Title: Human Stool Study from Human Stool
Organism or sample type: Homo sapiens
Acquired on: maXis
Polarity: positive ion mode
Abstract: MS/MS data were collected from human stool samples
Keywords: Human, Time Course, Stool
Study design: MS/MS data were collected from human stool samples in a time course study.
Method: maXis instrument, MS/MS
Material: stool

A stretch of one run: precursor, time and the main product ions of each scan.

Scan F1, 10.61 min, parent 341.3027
strong (>30%): 321.2101 205.1922 161.1306 147.1154 135.1153 121.1003 109.1001 107.0861 105.0692 95.0855 93.0681
medium (5-30%): 339.2175 323.2910 303.1953 272.1678 233.2234 231.2066 189.1662 180.1549 175.1466 163.1481 159.1133 149.1335 133.1010 125.0937 123.1135 119.0838 91.0532

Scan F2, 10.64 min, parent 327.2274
strong (>30%): 327.2267
medium (5-30%): 325.2170 266.1056 248.2430 211.1481 165.0742 150.1383 126.0988 109.1013
weak (<5%): 325.1663 324.2589 283.2108 282.1845 279.2770 259.1062 212.2442 163.1441 162.9689 161.1294 160.9705 136.0775 124.0761 122.0701 121.0989 120.0842 117.0648 58.0623 55.9642

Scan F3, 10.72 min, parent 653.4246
strong (>30%): 653.4258 391.1956 375.1807 373.1870 372.1868 371.1856 370.1895 355.1768 353.1754 321.2363 289.0920 271.0826 215.0558
medium (5-30%): 651.4267 376.1833 374.1872 359.2538 357.1663 352.1684 301.1173 299.1125 286.0816 285.0940 284.0881 273.0768 189.0023 185.0075 173.0069

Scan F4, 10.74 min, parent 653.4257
strong (>30%): 653.4232 391.1983 374.1894 373.1859 371.1861 370.1874 355.1760 353.1722 321.2383 299.1127 271.0801 215.0556
medium (5-30%): 375.1779 372.1897 359.2499 357.1857 356.1805 354.1771 352.1679 350.1526 289.0944 285.0993 284.0918 217.0521 189.0058 187.0258 173.0114 170.9914

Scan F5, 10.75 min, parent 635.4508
strong (>30%): 635.4515 373.2223 355.2125 337.2061 321.2374
medium (5-30%): 633.4290 632.4237 565.2958 564.2715 480.8335 374.2209 357.2312 356.2157 340.2033 339.2159 338.2108 337.2673 336.1240 335.2563 335.1215 328.2358 327.2296 323.2389 322.2419 313.2616 299.2538 299.2061 179.1765

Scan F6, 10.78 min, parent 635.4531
strong (>30%): 355.2127 337.2046 322.2410 321.2388
medium (5-30%): 635.4543 633.4044 633.3151 564.2590 391.2397 375.2380 374.2182 373.2266 356.2235 339.2321 339.1869 338.2058 337.2686 337.1018 335.2564 335.2199 335.1245 328.2342 327.2315 299.2588 281.2458 253.2546 247.2564 129.0682

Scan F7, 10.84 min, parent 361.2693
strong (>30%): 361.2691
medium (5-30%): 355.2052 338.2041 321.2407 294.1033 283.0299 282.8761 263.0405 235.2487 210.1268 199.1336 198.1216 192.0245 191.1221 189.1185 177.1215 175.1490 163.1440 158.1083 154.9995 139.1202 137.1345 130.0815 119.0929 109.0641 107.0948 103.0667 98.9750

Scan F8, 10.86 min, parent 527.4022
strong (>30%): 358.2618 198.1250 189.1197
medium (5-30%): 378.2284 377.2318 359.2615 358.7633 335.2243 321.2698 251.2022 217.1889 207.1320 199.1276 168.1159 163.1415 135.1182 133.0885 109.1006 98.9725
weak (<5%): 328.7918 283.0947 253.2207 201.1260 189.0599 188.9027 177.1163 138.0697 97.1012

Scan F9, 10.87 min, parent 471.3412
strong (>30%): 471.3417
medium (5-30%): 321.2756 173.0538
weak (<5%): 469.3058 468.3674 429.4318 412.4832 395.6901 377.2876 322.2840 321.2306 283.2472 245.2221 219.1363 196.8164 184.0953 177.0653 164.1891 159.0945 151.0725 145.1033 137.1321 135.1136 135.0796 131.0832 126.0618 117.0733 95.0859

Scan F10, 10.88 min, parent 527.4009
strong (>30%): 358.2603 198.1251 189.1200
medium (5-30%): 406.2776 378.2385 377.2361 359.2615 359.2146 358.7618 335.2246 321.2721 303.2524 223.1661 207.1326 205.1587 199.1253 189.1703 182.0728 181.1159 163.1420 149.1297 137.1345 136.1145 135.1165 109.1023 98.9752 95.0880 91.0521

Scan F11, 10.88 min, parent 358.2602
strong (>30%): 321.3001 321.2750 207.1301 201.1596 198.1248 189.1214 177.1200 159.1137 147.1161 136.1178 133.0983 119.0856 98.9747 91.0552
medium (5-30%): 358.2621 335.2231 310.3445 263.2315 261.1850 191.0983 180.1176 149.1310 135.1164 121.1004 109.1012 107.0868 105.0692 95.0860

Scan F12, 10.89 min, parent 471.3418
strong (>30%): 471.3414
medium (5-30%): 322.2777 321.2724
weak (<5%): 437.3310 423.4428 387.3910 361.2725 305.2147 281.1534 261.1481 229.1255 217.0452 205.8782 196.8108 193.1233 191.0982 188.0594 173.1161 173.0563 171.1146 168.1040 157.0985 153.1241 142.8206 136.0913 126.0952 121.1085 91.0525

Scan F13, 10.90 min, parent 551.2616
strong (>30%): 551.2618 523.2663
medium (5-30%): 536.2372 524.2661 495.2729 452.2498 451.2415
weak (<5%): 549.3652 537.2389 535.2299 534.2448 525.2697 522.2592 509.2478 508.2415 496.2777 494.2343 477.2242 463.2077 450.2346 449.2258 435.2133 423.2489 421.2229 421.2099 411.3581 408.2264 147.1116

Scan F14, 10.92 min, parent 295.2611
strong (>30%): 113.0589 95.0491
medium (5-30%): 261.0360 231.1279 225.0013 214.1030 193.0092 191.2459 173.1385 164.0823 163.1441 151.0458 150.0921 149.1342 149.0541 127.0722 121.0988 115.0839 115.0616 114.0622 113.0904 109.0662 107.0855 106.0749 105.0680 96.9549 96.0510 95.0831

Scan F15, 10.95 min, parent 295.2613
strong (>30%): 113.0587 95.0486
medium (5-30%): 295.2603 279.2274 231.0888 223.0706 216.1219 197.0231 187.0987 175.1426 175.0637 173.0654 165.0897 159.0421 149.1347 147.1263 137.1347 126.9697 123.0775 121.0947 119.0943 117.0671 114.0622 110.1025 109.1003 103.0526 91.0546 83.9624

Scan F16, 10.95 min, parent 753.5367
strong (>30%): 593.4352 592.4333
medium (5-30%): 718.5167 717.5168 611.4427 610.4402 594.4355 457.2932 455.3487 328.1498 180.1001 166.0974 165.0897
weak (<5%): 612.4557 609.4326 608.4371 590.3966 532.4084 458.3255 452.2834 426.3395 355.2231 321.2738 321.2311 310.1418 191.1033 156.0731 151.0761

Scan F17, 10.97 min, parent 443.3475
strong (>30%): 165.0892
medium (5-30%): 203.1771 177.1614 166.0916 163.1476 137.0946 109.1018
weak (<5%): 441.3273 441.2921 427.3407 357.2758 355.2169 239.1718 217.1930 215.1401 205.1233 199.1058 189.1579 185.0965 165.0156 151.0788 149.1304 147.1154 121.1003 120.0791 119.0853 111.0811 74.9924

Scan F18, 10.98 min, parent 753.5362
strong (>30%): 593.4360 592.4323
medium (5-30%): 718.5198 717.5090 611.4464 610.4439 608.4264 594.4385 590.4186 457.3333 455.3111 452.3098 425.3372 328.1558 321.2350 166.0871 165.0855
weak (<5%): 751.5164 751.4478 627.4365 595.4531 459.2967 455.3478 455.2449 426.3522 354.1642 177.0850 168.1004

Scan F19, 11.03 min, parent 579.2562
strong (>30%): 536.2679 535.2654
medium (5-30%): 577.4006 537.2736 507.2762 447.2139
weak (<5%): 579.2529 538.2734 536.3564 536.2011 520.2352 517.2607 506.2202 489.2645 462.2293 448.2141 215.1059

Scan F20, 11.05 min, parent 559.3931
strong (>30%): 559.3911 557.3771 556.3649
medium (5-30%): 543.3266 542.3837 541.3737 525.3296 500.1236 430.2021 423.1973 410.8576 381.0710 321.2909 287.1289 265.1884 263.1982 261.0581 257.9553 225.1829 197.1399 192.0904 187.1418 187.0555 149.1326 147.1163 147.0778 144.9664 97.9830

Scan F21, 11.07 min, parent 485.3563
strong (>30%): 485.3527 321.2740
medium (5-30%): 483.3441 322.2748 311.2391 300.2003 261.1033 260.0092 257.0497 221.1334 213.0210 201.1681 199.1463 191.1008 189.1553 187.1441 187.0333 175.1424 173.1305 170.0840 163.1457 161.1326 157.1300 153.0334 151.1478 135.1152 95.0889 49.9158

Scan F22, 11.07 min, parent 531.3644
strong (>30%): 531.3678
medium (5-30%): 529.3467 519.3019 516.3679 458.2178 452.3606 380.1679 361.7847 357.2920 345.2443 309.2051 307.2428 299.0030 281.1660 267.1679 253.1321 251.1979 234.1295 226.1595 189.0886 177.1235 173.0416 149.0928 143.1106 133.0340 122.9612 121.1013 121.0641

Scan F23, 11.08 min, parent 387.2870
strong (>30%): 191.1026 151.0737
medium (5-30%): 385.2564 374.2074 347.2639 314.6948 299.1714 240.0453 231.0596 223.2069 215.9846 215.1441 214.1248 205.1194 199.0232 192.1086 188.9628 185.1312 163.1090 161.0964 157.0628 136.0751 136.0450 133.1027 125.9748 111.0432 105.0711 95.0870

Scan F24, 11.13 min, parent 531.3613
strong (>30%): 531.3608
medium (5-30%): 529.3416 529.2504 528.3362 515.3580 405.2522 396.1802 361.7616 344.1700 329.2060 323.6932 319.1531 309.2946 309.2036 293.1949 291.2349 288.2939 279.1538 257.1609 251.1087 229.1464 197.1957 179.1031 161.1293 147.1162 109.1013 107.0542 100.8727

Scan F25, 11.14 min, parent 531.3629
strong (>30%): 531.3636
medium (5-30%): 529.3424 514.3424 512.3781 498.3543 441.1844 371.7495 313.2661 311.1923 307.1833 277.1382 261.1431 247.2056 219.1460 215.1718 203.1436 175.1449 173.0938 169.0149 168.0910 165.0894 152.1499 145.0947 142.0685 136.0889 135.1138 124.1409 98.1051

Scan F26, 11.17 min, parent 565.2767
strong (>30%): 565.2762
medium (5-30%): 506.2643
weak (<5%): 563.4012 562.8572 562.4443 562.3687 537.2282 530.4495 520.2714 519.2530 507.2785 505.2449 497.7335 491.2271 423.1811 417.0008 411.3497 385.2852 333.1872 238.9163 237.1774 233.2084 216.0955 201.1258 193.1238 187.0032 168.1478 147.1139

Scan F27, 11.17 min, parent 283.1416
strong (>30%): 253.1302 224.1254 223.1202 216.1122 209.1044
medium (5-30%): 254.1330 244.1260 239.1141 238.1129 235.1263 232.1253 230.1284 229.1013 222.1024 220.0959 215.1058 210.1102 208.0963 204.1113 202.0965 201.0903 200.0814 196.0970 195.0915 194.0792 161.1318 121.1012 93.0738

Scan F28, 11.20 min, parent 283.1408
strong (>30%): 253.1321 232.1266 230.1297 224.1264 223.1211 216.1104 209.1028 208.0984 201.0902
medium (5-30%): 254.1381 244.1261 239.1148 235.1162 231.1236 221.1071 220.1000 218.1266 217.1158 215.1045 210.1098 203.1025 202.0973 195.0972 185.1376 161.0961 157.0833 147.1162 135.1113

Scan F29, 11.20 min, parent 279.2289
strong (>30%): 149.0213 109.0999 95.0865
medium (5-30%): 261.1285 224.1191 204.9976 193.0667 192.9130 191.1822 191.1383 189.1642 176.1695 161.1329 142.9962 139.0637 135.1195 131.0859 123.1144 122.1050 121.0959 121.0263 119.0872 113.9606 110.1045 105.0311 97.0623 93.0309 91.0524

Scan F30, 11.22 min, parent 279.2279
strong (>30%): 150.0227 149.0228 95.0866
medium (5-30%): 279.2298 265.1450 259.1788 223.1734 223.1170 201.1280 201.0924 182.0963 159.1174 156.8804 149.1481 145.1001 143.0840 135.1163 133.1003 124.1140 123.1188 123.0114 109.1034 107.0857 105.0713 93.0742 92.1022 91.0542 64.9270

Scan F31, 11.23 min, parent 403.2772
strong (>30%): 151.0735
medium (5-30%): 403.2789 285.1691 282.8015 205.1159 199.0334 192.1059 191.1031 175.1102 159.1141 152.0787 145.0984 123.0783
weak (<5%): 401.2897 383.2578 347.1552 343.2479 303.1808 253.1223 209.0555 200.0976 185.1275 171.9550 164.0791 157.0996 137.0602 120.0794 80.0402

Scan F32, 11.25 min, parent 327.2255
strong (>30%): 327.2255
medium (5-30%): 325.3290 325.2120 304.1951 296.8406 285.1702 284.2878 282.2737 281.0828 234.9504 223.2656 206.1915 200.9055 188.1080 173.0097 159.1116 152.9996 150.1086 149.1285 147.1185 141.0891 141.0678 137.1318 135.0864 109.1009 109.0637 91.9860 80.0154

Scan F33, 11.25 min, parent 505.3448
strong (>30%): 505.3431 283.1834 281.1671
medium (5-30%): 503.3316 502.3564 489.3535 465.3311 429.3688 351.1762 327.2583 312.2304 284.1854 282.1734 279.1574 267.1699 263.1977 253.1412 239.2446 205.1169 205.0230 189.1600 177.0516 149.0633 147.1233 146.8221 146.0668 145.0990 105.0682

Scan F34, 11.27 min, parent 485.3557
strong (>30%): 485.3559
medium (5-30%): 211.1505 163.1501 148.1208
weak (<5%): 430.3614 386.3582 337.2791 335.2823 321.2764 285.2171 264.1274 233.2171 221.1428 219.2090 217.1928 201.0212 189.1636 189.0541 181.1259 180.1411 169.1015 167.0870 165.0907 161.1289 149.0949 121.1062 115.0367 111.1160

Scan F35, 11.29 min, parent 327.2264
strong (>30%): 327.2249
medium (5-30%): 325.2146 304.7872 285.1691 285.0895 282.2473 267.1696 259.0863 253.1948 245.2061 238.8790 230.9792 230.0648 229.1853 221.0645 216.1769 201.1960 192.8624 189.0553 183.0019 173.1275 164.0717 144.9806 142.0517 140.9924 139.0589 126.0325 123.1130

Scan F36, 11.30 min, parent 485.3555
strong (>30%): 485.3542
medium (5-30%): 483.3762 483.3370 401.2682 385.1402 370.2680 355.2658 336.2906 332.9200 275.1923 243.1344 239.1587 215.0591 210.1984 209.2370 209.1277 206.1375 190.1282 189.1648 180.1074 175.1481 173.1354 145.1037 121.0923 120.0882 111.0434 105.0649 95.0849

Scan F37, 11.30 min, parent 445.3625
strong (>30%): 165.0890
medium (5-30%): 427.3499 203.1040 177.0884 166.0937 137.0951
weak (<5%): 443.3324 245.1523 221.1167 217.1222 206.1212 204.1099 195.1319 193.1200 191.1071 189.0898 188.0836 176.1510 175.1090 167.0918 163.1458 163.1132 152.0772 149.1284 149.0951 109.0984

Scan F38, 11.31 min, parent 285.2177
strong (>30%): 285.2197
medium (5-30%): 283.2006 279.0306 259.1995 253.1384 242.1676 232.1251 230.8792 228.1453 227.1066 224.1294 223.1181 217.1572 216.1113 202.8561 202.0964 192.8687 173.1328 168.0882 161.0951 159.0807 155.0776 145.0993 143.0870 135.0404 123.1395 107.0823 97.0701

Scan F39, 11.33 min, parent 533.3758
strong (>30%): 533.3767 531.3547
medium (5-30%): 515.3701 501.3802 403.1020 371.2760 343.2779 321.2087 307.1845 279.1529 266.2054 265.1868 255.1469 247.1679 225.1785 207.0975 206.1604 201.1616 181.1430 169.1029 163.1474 161.1288 151.1163 143.0057 139.1082 135.0866 133.0974 125.0704

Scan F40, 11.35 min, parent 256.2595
strong (>30%): 256.2600
medium (5-30%): 214.2260 212.2378 210.8782 203.8804 201.1633 201.1239 200.1906 192.8733 187.1442 182.1528 181.0973 181.0091 176.8533 172.8634 167.8640 158.1928 152.9912 148.0941 144.1351 144.0534 143.0947 139.9816 136.1188 135.1234 117.9622 102.0904 52.9964

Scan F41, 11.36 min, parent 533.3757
strong (>30%): 533.3762 531.3609
medium (5-30%): 517.3876 424.2645 379.0630 307.1911 291.1920 290.1730 281.1609 279.2197 279.1482 277.2100 277.1708 275.1942 269.9317 257.1828 238.2219 220.1432 203.0808 201.1395 179.9143 173.1268 135.1168 132.8365 119.0864 117.0709 107.0915 69.9155

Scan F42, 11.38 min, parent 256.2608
strong (>30%): 256.2610
medium (5-30%): 194.8642 172.1687 130.1179 116.1041 115.9609 102.0909 95.0835
weak (<5%): 246.9081 203.8848 200.1960 189.8677 177.0779 174.0963 173.0490 165.0659 164.1860 152.0582 149.1314 145.1384 144.1368 142.0752 138.0924 116.9633 111.0781 107.0830 97.0994 84.9649

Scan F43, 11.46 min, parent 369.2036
strong (>30%): 369.2032
medium (5-30%): 351.1673 329.2457 327.2265 323.2095 292.1499 286.1807 253.1847 240.1151 236.9867 225.1642 224.0322 217.9863 217.0160 216.9794 207.0169 201.0045 199.0388 189.0022 180.1513 163.0722 162.9783 139.0586 134.9361 129.9291 109.0781 106.0457 98.9669

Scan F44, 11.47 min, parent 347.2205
strong (>30%): 161.0219 143.0144 133.0299 104.9996
medium (5-30%): 267.7281 265.2781 263.8943 255.1685 237.1489 180.1033 179.0379 175.1337 171.9652 170.1117 169.1202 149.1019 145.0977 144.0293 141.0534 119.0881 119.0469 119.0118 115.0198 107.0860 105.0343 93.0738 89.0228 89.0033

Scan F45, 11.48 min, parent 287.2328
strong (>30%): 287.2327 285.2178 269.2206 227.1823 213.1599 171.1132 147.1157 109.1006
medium (5-30%): 270.2209 245.2231 214.1674 201.1529 199.1468 185.1263 175.1480 167.0817 163.1419 159.1149 157.0983 135.1132 133.0998 131.0908 119.0825 115.0492 109.0636 107.0819 106.0713 103.0520

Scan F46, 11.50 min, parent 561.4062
strong (>30%): 561.4026 559.3869
medium (5-30%): 558.4261 558.3740 543.3877 508.4493 390.1957 373.0530 341.2030 325.2425 321.2356 319.2195 285.9790 271.1474 264.1171 263.1520 246.2275 245.1601 240.9258 189.1670 163.1128 159.0913 150.0983 148.0648 128.1048 119.0837 107.0819 105.0736

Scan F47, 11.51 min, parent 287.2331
strong (>30%): 287.2297 171.1133 157.0985 147.1157 123.1144 107.0830
medium (5-30%): 285.2150 269.2187 245.0468 214.1685 213.1599 211.1366 210.8817 199.1467 187.1446 185.1312 179.1405 173.1064 161.1324 161.0918 160.1154 149.0945 143.0867 135.0380 133.1000 129.0686 119.0832 109.0975

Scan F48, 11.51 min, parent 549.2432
strong (>30%): 549.2441 521.2467
medium (5-30%): 546.3884 522.2571 493.2493 475.2147 461.1949 449.2267 433.1929 420.2211 191.1756 123.1178
weak (<5%): 546.4869 532.8036 532.2875 523.3309 520.2498 519.3272 509.2558 494.2494 421.2360 297.1634 284.2900 269.1483 209.1322 171.1349 151.1111 143.0816

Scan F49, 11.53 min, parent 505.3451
strong (>30%): 505.3430
medium (5-30%): 503.3299 502.3772 472.2701 453.6663 345.3318 320.1510 319.2589 316.1057 301.2609 290.1696 283.1883 281.1738 273.0880 272.2584 253.1354 241.0742 233.1409 220.2610 215.1702 203.1770 195.1379 187.0516 177.0515 174.0990 171.0361 135.0822 105.0656

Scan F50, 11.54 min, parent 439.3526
strong (>30%): 203.1768 201.1604 191.1767 189.1608 135.1145
medium (5-30%): 249.1817 215.1800 205.1913 204.1793 190.1665 175.1417 166.0917 165.0900 163.1460 161.1297 151.0721 149.1303 147.1146 137.1319 133.1007 123.1135 121.1008 119.0829 109.0995 107.0840 105.0683 95.0836 91.0557

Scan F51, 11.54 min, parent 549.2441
strong (>30%): 549.2408 522.2490
medium (5-30%): 532.2458 523.2630 521.9759 521.2495 497.4215 494.2620 493.2510 477.2224 476.2115 462.1888 461.1941 433.2058 421.2319 241.1590 174.1435
weak (<5%): 547.5125 547.3917 524.2679 513.2988 494.4060 490.2332 478.2323 450.2242 422.2401 205.0655 189.1288
